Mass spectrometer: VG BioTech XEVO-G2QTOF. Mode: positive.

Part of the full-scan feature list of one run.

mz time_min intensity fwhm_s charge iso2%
141.960 0.09 4.6e1 3 - -
97.970 0.12 9.3e1 2 - -
97.968 0.25 6.3e1 3 - -
141.957 0.36 4.4e1 3 - -
97.967 0.38 1.1e2 2 - -
97.968 0.59 6.2e1 3 - -
84.044 0.97 1.1e3 3 - -
82.027 1.02 2.1e2 7 - -
82.028 1.34 4.7e2 6 - -
84.043 1.40 4.7e2 3 - -
146.078 1.61 7.7e1 3 - -
121.049 1.78 2.7e1 2 - -
91.054 1.79 1.1e2 4 - -
138.090 1.80 1.4e2 6 - -
77.040 1.81 8.7e1 3 - -
93.070 1.81 1.6e2 6 - -
121.064 1.82 3.4e3 5 1 -
103.052 1.82 1.8e2 3 - -
151.076 2.05 2.7e2 3 - -
103.053 2.28 1.1e2 4 - -
120.081 2.29 7.9e2 5 - -
72.084 2.49 4.1e1 7 - -
265.155 2.70 8.8e2 3 - -
117.033 2.70 2.4e2 3 - -
145.026 2.72 3.5e2 3 - -
178.059 2.72 7.0e1 3 - -
146.059 2.82 1.4e3 4 - -
118.064 2.82 7.3e2 4 1 -
143.071 2.82 2.9e2 3 - -
115.053 2.82 1.5e2 4 - -
144.074 2.83 8.2e1 4 - -
135.080 2.86 1.9e3 4 - -
79.054 2.86 6.7e1 1 - -
152.111 2.87 8.2e1 3 - -
145.027 3.09 7.5e2 2 - -
117.033 3.09 3.0e2 2 - -
89.038 3.09 1.2e2 6 - -
135.044 3.10 4.2e2 4 - -
107.050 3.10 5.6e1 3 - -
117.038 3.14 8.4e1 4 - -
